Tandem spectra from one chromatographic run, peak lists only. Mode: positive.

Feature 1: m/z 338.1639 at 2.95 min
s (40-100%): m/z 338.161
m (10-40%): m/z 120.082,143.005,143.124,157.880,171.037,205.098,223.086,263.150,278.936,282.099,297.150,299.288,309.108,320.183,322.306,335.672,336.195

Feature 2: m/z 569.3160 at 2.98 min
s (40-100%): m/z 569.315
m (10-40%): m/z 120.079,448.694,471.857,532.059,535.604,550.403,562.762,566.286,567.300,567.801
w (0-10%): m/z 177.111,180.093,203.139,354.718,367.165,436.235,564.255

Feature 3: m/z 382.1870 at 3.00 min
s (40-100%): m/z 380.208,382.191
m (10-40%): m/z 111.039,152.060,152.082,187.161,190.100,201.111,215.141,219.118,233.147,235.108,249.126,267.143,316.174,359.132,379.215,380.246

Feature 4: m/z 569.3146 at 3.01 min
s (40-100%): m/z 569.315
m (10-40%): m/z 565.958,566.972,567.799
w (0-10%): m/z 212.124,279.118,344.193,347.183,405.210,413.178,451.274,512.610,513.141,535.393,541.294,566.288,566.639,567.640

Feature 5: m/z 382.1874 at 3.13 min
s (40-100%): m/z 382.189
m (10-40%): m/z 371.202
w (0-10%): m/z 120.084,133.082,142.862,159.123,166.097,199.106,233.143,286.054,303.063,306.158,313.213,317.159,317.673,354.242,360.144,375.291

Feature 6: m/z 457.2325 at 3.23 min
s (40-100%): m/z 457.232
m (10-40%): m/z 99.132,184.094,186.125,197.167,215.131,250.145,267.133,316.057,334.182,360.204,426.226,426.714,434.213,442.220,449.221,450.736,455.006

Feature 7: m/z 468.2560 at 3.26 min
s (40-100%): m/z 238.108,243.122,305.161,444.882,455.261,466.230,468.253
m (10-40%): m/z 131.070,156.079,167.057,251.147,252.113,296.166,327.139,372.174,380.262,393.190,457.263

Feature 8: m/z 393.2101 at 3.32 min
s (40-100%): m/z 109.062,129.095,133.082,166.089,210.117,219.123,231.112,232.130,234.163,235.169,239.150,255.054,274.125,279.115,297.153,303.090,349.102,393.209

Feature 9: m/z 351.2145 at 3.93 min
s (40-100%): m/z 351.214
m (10-40%): m/z 127.112,159.080,173.197,178.951,209.927,221.197,223.279,237.108,268.129,277.216,283.150,291.275,294.142,295.225,315.068,349.173,349.183

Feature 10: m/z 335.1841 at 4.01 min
s (40-100%): m/z 335.183
m (10-40%): m/z 120.079,161.064,170.096,177.045,212.084,237.218,249.227,272.169,277.200,290.172,290.219,294.928,302.153,315.198,318.170,318.220,333.197

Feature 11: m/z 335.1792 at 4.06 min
s (40-100%): m/z 333.172,335.177
m (10-40%): m/z 156.112,179.109,193.086,197.126,225.112,267.097,272.193,273.119,277.184,286.071,301.178,317.216,318.959,321.070,333.125

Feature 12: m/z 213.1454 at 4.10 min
s (40-100%): m/z 213.144
m (10-40%): m/z 132.085,135.111,141.089,149.015,149.144,152.822,175.146,176.151,188.894,194.158,195.063,207.130
w (0-10%): m/z 211.122

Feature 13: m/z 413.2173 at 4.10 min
s (40-100%): m/z 139.089,172.106,172.922,209.062,221.004,225.028,231.133,251.150,280.116,284.061,292.894,313.159,336.135,367.184,368.230,371.150,383.915,411.229

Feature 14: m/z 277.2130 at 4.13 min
s (40-100%): m/z 105.071,193.969,221.099,222.065,237.108,261.152,275.144
m (10-40%): m/z 152.176,240.100,267.852

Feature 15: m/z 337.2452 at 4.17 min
s (40-100%): m/z 337.245
m (10-40%): m/z 126.047,177.005,201.040,219.088,234.181,237.090,279.231,280.233,319.154,321.199,335.176
w (0-10%): m/z 228.124,235.191,239.095,279.298,280.290,334.674

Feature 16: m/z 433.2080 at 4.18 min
s (40-100%): m/z 229.047,399.489,433.205
m (10-40%): m/z 109.103,113.059,155.072,160.129,213.126,233.187,292.200,298.112,327.061,327.162,389.351,390.176,393.253,414.243,430.890

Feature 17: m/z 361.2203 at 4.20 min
s (40-100%): m/z 199.112,215.126,301.174
m (10-40%): m/z 111.044,127.035,156.050,156.074,163.145,181.155,199.174,205.062,226.954,300.170,305.212,326.122,329.083,331.111,354.692

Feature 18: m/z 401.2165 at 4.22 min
s (40-100%): m/z 118.055,333.164,383.151,401.221
m (10-40%): m/z 123.046,133.062,171.074,175.096,226.081,271.165,286.940,332.754,339.215,354.268,365.173,375.688,379.145,399.115

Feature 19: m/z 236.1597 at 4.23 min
s (40-100%): m/z 163.074,236.161
m (10-40%): m/z 99.927,139.049,175.088,189.108,203.145,221.202,222.890,230.127,234.074
w (0-10%): m/z 179.898,196.768

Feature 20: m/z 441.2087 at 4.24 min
s (40-100%): m/z 441.212
m (10-40%): m/z 193.828,239.086,296.098,315.686,325.206,363.054,424.226,439.292
w (0-10%): m/z 175.056,211.166,213.132,217.125,310.117,416.169,425.276,439.116,439.233

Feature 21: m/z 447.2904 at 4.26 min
s (40-100%): m/z 447.293
m (10-40%): m/z 99.045,150.137,173.118,192.039,207.104,207.136,219.150,293.211,320.072,363.208,431.235,437.816,444.182,445.311
w (0-10%): m/z 145.100,155.067,235.126

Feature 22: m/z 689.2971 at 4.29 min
s (40-100%): m/z 689.297
m (10-40%): m/z 128.957,132.993,151.031,157.058,205.096,239.058,244.122,305.132,371.238,372.174,456.183,503.261,602.227,612.227,636.987,655.856,685.611

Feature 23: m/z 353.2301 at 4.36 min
s (40-100%): m/z 353.230
m (10-40%): m/z 351.215
w (0-10%): m/z 127.935,149.100,175.164,195.096,205.144,206.166,207.804,220.108,222.151,232.931,284.215,293.006,304.065,307.169,331.184,342.706

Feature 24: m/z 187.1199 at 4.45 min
s (40-100%): m/z 95.083,128.048,131.086,143.992,145.108,187.121
m (10-40%): m/z 115.924,127.099,185.109

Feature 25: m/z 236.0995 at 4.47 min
s (40-100%): m/z 118.072,139.014,152.982,171.110,175.109,177.082,185.109,191.097,194.952,209.866,217.134,219.135,221.970,225.118,226.911,234.157

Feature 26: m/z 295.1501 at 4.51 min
s (40-100%): m/z 90.115,123.116,148.925,160.113,184.148,209.120,238.111,239.123,261.110,261.191,273.103,276.143,277.176,277.213,293.131,293.160,293.184,293.207

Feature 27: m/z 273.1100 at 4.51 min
s (40-100%): m/z 273.108
m (10-40%): m/z 126.989,128.063,159.962,163.112,177.087,189.048,197.123,207.056,207.125,209.163,212.202,227.126,235.206,236.208,237.151,245.133,246.148

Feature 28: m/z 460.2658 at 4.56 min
s (40-100%): m/z 175.027,183.099,236.128,323.248,330.959,352.244,397.241,399.199,425.252
m (10-40%): m/z 107.086,134.097,171.056,288.172,317.184,327.129,430.749,441.254,457.693

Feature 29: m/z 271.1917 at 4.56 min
s (40-100%): m/z 119.080,121.990,133.004,151.122,163.147,208.910,211.119,221.096,229.217,230.214,245.141,269.248
m (10-40%): m/z 212.043

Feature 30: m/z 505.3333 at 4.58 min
s (40-100%): m/z 505.339
m (10-40%): m/z 141.037,149.093,213.096,241.211,284.880,313.226,317.067,326.888,348.263,369.916,387.719,391.281,421.325,424.788,494.300,503.293,503.346

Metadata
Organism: Homo sapiens
Instrument: maXis
Preparation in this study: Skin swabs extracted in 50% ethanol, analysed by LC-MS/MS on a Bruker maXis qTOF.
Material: facial skin swab
Time: day 10
Study: 3D molecular analysis of skin surface Time Course -man-Face. MS/MS Data
